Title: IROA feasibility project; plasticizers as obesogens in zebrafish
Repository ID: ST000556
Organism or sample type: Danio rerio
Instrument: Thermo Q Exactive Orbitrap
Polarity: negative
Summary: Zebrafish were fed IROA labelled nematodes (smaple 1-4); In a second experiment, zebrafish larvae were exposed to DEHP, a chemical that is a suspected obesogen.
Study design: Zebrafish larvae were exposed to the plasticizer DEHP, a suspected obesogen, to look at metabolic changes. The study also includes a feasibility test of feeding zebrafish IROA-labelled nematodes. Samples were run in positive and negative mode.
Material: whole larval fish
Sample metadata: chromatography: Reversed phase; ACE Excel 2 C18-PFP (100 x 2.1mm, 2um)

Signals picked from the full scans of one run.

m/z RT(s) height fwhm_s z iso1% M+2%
315.146 557 2.4e4 5 1 20 -
171.103 558 7.7e4 2 1 12 -
145.087 558 7.6e4 9 - - -
179.035 558 3.9e4 3 1 13 -
391.230 558 3.7e4 3 - - -
229.108 558 2.6e4 3 - - -
231.124 559 2.0e4 4 - - -
259.118 560 1.2e5 2 1 13 -
273.134 561 2.8e4 3 - - -
249.031 561 2.7e4 5 1 19 -
199.097 562 5.7e4 4 1 11 -
243.124 562 3.7e4 7 - - -
229.144 564 2.8e4 5 1 16 -
315.146 565 1.9e4 3 - - -
236.097 565 3.6e4 2 1 9 -
215.093 565 1.2e5 2 1 10 -
83.036 566 1.9e4 7 - - -
112.989 566 5.6e4 7 - - -
403.228 567 3.9e4 2 - - -
239.093 568 3.4e4 3 - - -
169.087 568 3.2e4 6 1 9 -
92.025 568 4.9e4 16 - - -
343.213 569 7.1e4 5 - - -
198.086 569 2.8e4 3 - - -
273.134 569 2.5e4 3 - - -
227.092 570 1.4e5 3 1 13 -
112.998 570 7.6e4 28 - - -
257.102 570 5.4e4 3 1 14 -
92.025 570 4.3e4 3 - - -
481.241 572 3.7e4 2 - - -
473.222 572 3.2e4 2 1 26 -
221.082 572 4.6e4 3 1 13 -
121.030 573 6.7e4 9 1 3 -
189.016 573 3.2e4 3 - - -
201.114 573 5.5e4 2 1 13 -
425.214 573 4.8e4 2 - - -
419.193 573 2.2e4 3 1 11 -
417.195 573 1.9e4 2 - - -
92.025 574 4.2e4 3 - - -
243.124 575 7.0e4 2 1 13 -
90.999 576 2.6e4 56 - - -
335.135 576 2.3e4 3 - - -
461.225 577 6.1e4 3 1 28 -
453.205 577 1.9e4 3 1 30 -
469.242 577 6.4e4 3 - - -
471.148 577 2.6e4 3 1 27 -
213.114 578 2.9e4 2 1 8 -
273.134 579 5.6e4 3 1 15 -
92.025 579 4.6e4 4 - - -
343.213 579 3.5e4 3 1 25 -
128.959 579 2.3e4 88 - - -
473.222 580 2.3e4 2 1 33 -
92.025 580 4.5e4 9 - - -
197.963 580 3.2e4 85 - - -
146.966 580 3.1e4 47 - - -
481.241 580 3.0e4 2 - - -
170.944 580 2.8e4 87 - - -
140.986 581 6.7e4 89 - - -
245.103 581 2.8e4 2 - - -
159.103 582 1.2e5 3 1 8 -
189.113 582 4.4e4 16 - - -
199.097 582 3.0e4 3 - - -
235.117 582 2.4e4 2 - - -
237.113 582 9.8e4 3 1 15 -
171.103 583 8.2e4 15 - - -
145.052 583 6.8e4 3 - - -
229.144 583 2.6e4 3 - - -
422.139 583 2.0e4 2 - - -
242.114 584 2.5e4 2 - - -
257.139 584 1.1e5 3 1 16 -
144.045 584 4.4e4 3 - - -
193.090 584 3.6e4 3 1 9 -
289.130 585 3.0e4 3 1 10 -
90.998 585 2.4e4 7 - - -
185.082 586 2.3e4 3 - - -
238.931 586 3.2e4 86 - - -
378.919 586 5.0e4 86 - - -
384.936 586 3.2e4 50 - - -
309.101 587 2.9e4 2 1 7 -
248.960 588 1.3e5 87 - - -
273.134 588 7.1e4 3 1 18 -
114.990 588 4.2e4 88 - - -
379.196 589 1.9e4 2 1 28 -
245.139 589 6.1e4 3 1 16 -
227.129 589 2.2e4 5 - - -
129.976 589 7.8e4 87 - - -
213.113 589 3.3e4 3 1 18 -
127.077 589 2.0e4 7 - - -
83.036 590 2.0e4 27 - - -
316.947 590 6.1e4 86 - - -
119.947 590 3.5e4 85 - - -
452.921 590 2.0e4 45 - - -
306.919 591 2.5e4 50 - - -
92.025 591 4.4e4 8 - - -
223.094 592 9.4e4 2 1 15 -
283.119 592 1.9e4 2 - - -
257.139 592 6.0e4 5 1 13 -
90.999 592 2.4e4 7 - - -
112.989 593 5.5e4 6 - - -
228.994 593 3.5e4 27 - - -
187.134 594 4.2e4 2 1 7 -
245.139 594 2.7e4 3 - - -
403.198 595 2.3e4 7 - - -
151.040 595 9.0e4 2 - - -
199.008 597 9.4e4 3 1 8 32
343.213 597 4.5e4 3 1 21 -
253.108 597 2.8e4 3 - - -
97.059 597 5.3e4 3 1 6 -
277.024 597 9.8e4 4 1 12 -
304.082 597 5.4e4 3 - - -
271.008 597 3.4e4 3 1 7 -
208.031 598 3.3e4 3 - - -
213.056 598 3.1e4 2 - - -
415.112 598 3.4e4 2 1 26 -
241.107 598 5.7e4 2 1 11 -
88.003 598 3.2e4 2 - - -
150.002 599 2.9e4 6 - - -
444.159 599 7.3e4 1 - - -
273.134 599 2.6e4 2 - - -
339.080 599 4.2e4 4 - - -
484.082 599 3.8e4 2 - - -
366.098 599 2.6e4 3 - - -
406.065 599 2.1e4 1 - - -
652.220 600 2.2e4 1 - - -
162.839 600 3.2e4 1 - - -
365.097 600 1.4e5 3 - - -
88.988 600 1.2e5 1 - - -
92.025 600 4.9e4 5 - - -
254.113 600 4.8e4 3 - - -
205.733 600 8.3e4 2 - - -
280.608 600 7.8e4 2 - - -
279.623 600 5.2e4 2 - - -
326.125 600 9.6e4 2 - - -
400.078 600 8.5e4 2 - - -
98.995 600 5.4e4 1 - - -
651.217 601 8.7e4 3 - - -
245.056 601 7.7e4 2 - - -
134.061 601 4.7e4 2 - - -
880.321 601 1.5e5 2 1 50 -
645.199 601 1.2e5 3 1 46 -
599.201 601 8.0e4 2 1 25 -
364.163 601 6.0e4 3 - - -
215.010 601 5.4e4 251 - - -
320.134 601 4.9e4 4 - - -
160.842 601 4.2e4 4 - - -
155.071 601 3.9e4 1 - - -
379.098 601 3.5e4 3 - - -
238.891 601 5.4e4 204 - - -
376.105 601 4.9e4 1 - - -
162.839 602 3.3e4 13 - - -
364.080 602 2.9e4 3 - - -
426.048 602 2.8e4 4 - - -
92.007 602 9.6e4 16 - - -
340.075 602 8.1e4 2 - - -
484.082 602 4.3e4 2 - - -
93.008 602 3.9e4 12 - - -
198.086 602 2.5e4 2 - - -
173.118 602 7.5e4 2 - - -
478.064 602 7.0e4 4 - - -
444.159 602 3.0e4 1 - - -
406.065 602 2.6e4 1 - - -
546.050 602 2.1e4 1 - - -
171.103 603 8.8e4 3 1 10 -
243.160 603 3.7e4 2 - - -
113.035 603 2.0e4 50 - - -
209.036 603 6.3e4 4 - - -
211.098 603 3.3e4 3 - - -
226.027 603 3.0e4 3 - - -
88.988 603 9.1e4 8 - - -
186.041 603 5.9e4 3 - - -
260.113 603 5.8e4 2 1 14 -
89.024 604 3.6e4 83 - - -
347.244 604 9.4e4 2 1 20 -
198.936 604 2.5e4 46 - - -
269.139 605 2.8e4 3 1 11 -
215.128 605 2.4e4 2 - - -
249.022 605 4.1e4 3 1 17 -
361.140 606 1.3e5 3 1 24 -
259.155 606 2.4e4 3 - - -
112.979 606 2.1e4 4 - - -
146.961 607 1.2e5 52 - - -
421.186 607 1.6e5 2 1 22 -
411.157 607 2.6e4 2 1 31 35
158.978 608 9.6e4 51 1 16 -
223.098 608 2.0e4 2 1 26 -
166.924 608 5.0e4 50 - - -
304.914 608 4.8e4 49 - - -
325.130 608 2.4e4 2 1 20 -
143.035 608 7.2e4 2 1 3 -
310.930 609 7.3e4 49 1 11 -
112.989 609 5.2e4 3 - - -
186.041 609 4.9e4 2 1 10 -
260.113 609 4.3e4 2 1 14 -
227.129 609 1.9e4 5 - - -
257.139 609 3.8e4 2 1 16 -
88.988 609 6.8e4 7 - - -
251.096 609 5.6e4 2 1 12 -
176.960 609 3.4e4 50 - - -
88.003 609 2.3e4 49 - - -
127.015 609 2.2e4 50 - - -
164.927 610 1.5e5 50 - - -
164.957 611 6.3e4 50 - - -
92.025 611 3.6e4 5 - - -
269.139 612 3.2e4 2 1 25 -
175.959 613 8.2e4 82 - - -
533.129 613 1.9e4 2 1 42 -
232.914 613 2.8e4 49 - - -
187.097 613 2.5e4 6 - - -
215.128 614 1.6e5 2 1 13 -
112.989 614 5.8e4 5 - - -
239.093 614 3.7e4 3 1 7 -
181.087 614 2.8e4 5 - - -
243.124 614 2.0e4 3 - - -
347.244 615 6.7e4 2 1 24 -
271.154 616 2.5e4 4 - - -
92.007 616 8.1e4 7 - - -
155.071 616 3.3e4 5 - - -
112.998 617 7.5e4 19 - - -
213.114 617 3.6e4 2 1 8 -
241.108 617 2.0e4 3 - - -
180.030 617 3.5e4 7 - - -
281.002 617 2.6e4 6 - - -
319.131 618 1.0e5 2 1 18 -
245.056 618 2.7e4 2 1 11 -
264.012 618 6.1e4 8 - - -
215.128 619 4.5e4 3 1 15 -
243.124 619 3.0e4 3 1 18 -
292.846 619 5.5e4 2 1 10 -
294.843 620 1.2e5 2 1 9 50
92.007 620 7.9e4 8 - - -
273.171 620 3.0e4 3 1 11 -
378.919 621 4.9e4 49 - - -
225.113 621 2.9e4 2 1 16 -
94.980 622 2.1e4 112 - - -
446.907 623 2.5e4 49 - - -
443.153 623 2.1e4 2 1 24 -
449.277 623 5.8e4 2 1 25 -
88.988 623 5.5e4 18 - - -
201.114 625 2.0e4 3 - - -
283.119 625 3.6e4 3 1 17 -
211.098 625 1.0e5 2 1 12 -
219.893 625 1.9e4 34 - - -
223.097 625 3.4e4 2 1 17 -
179.108 625 3.0e4 2 - - -
92.025 626 3.8e4 5 - - -
178.949 626 5.8e4 51 - - -
237.111 627 6.5e4 2 1 14 -
83.036 627 1.9e4 16 - - -
92.007 628 7.8e4 7 - - -
439.247 628 4.5e4 2 - - -
287.151 629 4.5e4 2 1 17 -
85.004 629 7.0e4 39 - - -
227.129 629 3.3e4 3 1 15 -
171.103 630 6.2e4 3 1 9 -
119.947 631 3.8e4 49 - - -
329.233 631 3.3e4 3 1 21 -
363.121 631 2.6e4 2 1 18 -
112.979 631 2.2e4 4 - - -
83.036 632 2.0e4 22 - - -
170.944 632 3.0e4 49 - - -
93.008 632 3.7e4 29 - - -
180.079 633 2.1e4 4 - - -
173.118 633 1.1e5 3 1 11 -
417.213 633 2.5e4 3 - - -
255.160 633 2.4e4 2 1 9 -
211.098 633 1.9e4 3 - - -
153.007 634 3.0e4 7 - - -
278.153 635 2.6e4 2 - - -
378.151 635 2.5e4 2 - - -
92.007 635 7.6e4 3 - - -
439.247 636 4.3e4 2 1 22 32
210.040 636 7.6e4 4 1 13 -
330.138 638 2.6e4 2 1 11 -
112.989 638 6.8e4 9 - - -
169.087 639 6.9e4 3 1 14 -
267.086 639 2.7e4 3 - - -
92.025 639 3.6e4 3 - - -
298.138 639 2.4e4 2 - - -
335.124 641 1.1e5 2 1 17 5
271.154 641 2.7e4 2 1 18 -
197.963 641 3.8e4 33 - - -
514.895 641 2.0e4 48 - - -
146.966 642 4.1e4 32 - - -
233.044 642 1.9e4 3 - - -
141.092 642 2.6e4 3 - - -
393.168 643 1.9e4 3 - - -
129.976 643 9.1e4 50 - - -
104.954 643 7.1e4 50 - - -
403.198 643 3.9e4 3 1 28 -
90.999 643 2.6e4 48 - - -
229.144 643 2.1e4 3 1 19 -
452.921 644 2.8e4 48 - - -
285.170 644 2.5e4 4 1 9 -
361.133 644 2.5e4 2 - - -
238.931 644 3.7e4 49 - - -
114.990 645 4.0e4 51 - - -
227.129 645 4.0e4 3 1 16 -
306.919 645 3.3e4 49 - - -
113.989 646 9.7e4 84 - - -
225.150 646 6.9e4 3 1 16 -
241.145 646 5.9e4 3 1 13 -
92.025 646 3.8e4 7 - - -
165.056 647 3.5e4 3 - - -
384.936 647 3.6e4 49 - - -
223.098 647 2.2e4 3 - - -
248.960 647 1.4e5 49 - - -
231.931 648 2.2e4 50 - - -
229.144 649 3.3e4 3 1 16 -
316.947 649 7.6e4 49 - - -
351.218 650 4.6e4 3 1 23 -
169.087 650 4.0e4 3 - - -
489.106 651 1.9e4 2 1 26 -
112.989 651 6.5e4 9 - - -
135.971 651 4.4e4 51 - - -
274.147 652 2.0e4 3 - - -
336.153 652 2.0e4 3 - - -
401.132 652 4.5e4 2 - - -
268.114 652 3.3e4 3 - - -
376.070 652 3.2e4 3 - - -
276.145 652 9.8e4 2 1 14 -
92.007 652 9.2e4 24 - - -
230.504 652 7.0e4 2 - - -
564.294 652 5.0e4 2 1 20 -
619.243 652 3.7e4 3 - - -
350.068 652 3.1e4 1 - - -
541.228 652 2.6e4 2 - - -
316.120 652 2.6e4 2 - - -
551.255 653 1.6e5 2 1 24 -
84.081 653 1.3e5 2 - - -
428.086 653 6.7e4 4 1 28 -
545.239 653 5.5e4 2 1 25 -
290.094 653 1.2e5 3 - - -
266.116 653 1.0e5 2 - - -
328.116 653 1.0e5 2 - - -
229.772 653 7.1e4 1 - - -
326.127 653 6.7e4 3 - - -
92.025 653 5.4e4 11 - - -
613.228 653 3.3e4 1 - - -
730.383 653 3.3e4 1 - - -
586.274 653 2.6e4 2 - - -
434.101 653 7.0e4 4 - - -
98.995 653 5.7e4 2 - - -
93.008 653 4.6e4 14 - - -
350.100 653 4.3e4 1 - - -
804.383 653 3.1e4 2 - - -
496.073 653 2.5e4 4 - - -
289.101 653 4.4e4 3 - - -
356.086 653 2.9e4 4 - - -
314.101 654 2.1e4 3 - - -
431.228 654 5.2e4 2 - - -
314.183 654 3.9e4 4 - - -
285.126 654 2.1e4 10 - - -
502.090 654 2.7e4 4 - - -
187.134 654 2.9e4 3 - - -
141.050 655 2.4e4 17 - - -
90.998 655 2.3e4 3 - - -
309.170 656 3.6e4 3 1 18 -
154.991 656 2.4e4 3 1 10 37
196.025 657 8.8e4 13 1 14 -
170.944 657 3.0e4 30 - - -
93.007 657 3.3e4 1 - - -
397.221 658 1.3e5 3 1 25 4
271.192 658 4.7e4 3 1 22 -
365.210 658 3.3e4 3 - - -
301.166 659 4.1e4 2 1 16 -
197.963 659 3.3e4 17 - - -
83.036 659 2.1e4 18 - - -
92.025 659 3.9e4 1 - - -
269.139 659 2.1e4 3 - - -
251.126 660 5.5e4 2 1 16 -
329.177 660 4.7e4 2 1 17 -
361.140 660 2.8e4 2 1 25 -
207.102 660 2.2e4 2 - - -
243.160 661 2.0e4 3 - - -
104.954 661 7.2e4 30 - - -
213.149 661 2.1e4 2 - - -
166.924 662 3.6e4 31 - - -
431.229 662 2.9e4 2 1 22 -
310.930 662 6.1e4 30 - - -
180.030 662 2.0e4 3 - - -
152.035 663 2.8e4 5 - - -
112.998 663 7.5e4 34 - - -
92.025 663 4.3e4 7 - - -
304.914 663 2.8e4 30 - - -
92.007 663 8.0e4 4 - - -
109.041 663 2.5e4 31 - - -
446.907 663 2.5e4 29 - - -
293.139 664 2.6e4 5 1 20 -
119.947 664 4.1e4 30 - - -
439.247 665 3.1e4 4 1 26 43
397.221 665 1.3e5 2 1 24 4
465.208 665 2.1e4 2 - - -
92.007 665 7.9e4 4 - - -
112.989 665 6.0e4 6 - - -
365.210 665 3.0e4 2 1 26 35
449.277 665 1.2e5 4 1 25 -
403.270 665 3.1e4 3 1 18 -
241.145 665 3.1e4 2 1 22 -
299.186 665 3.1e4 3 1 17 -
256.191 666 2.5e4 2 1 22 -
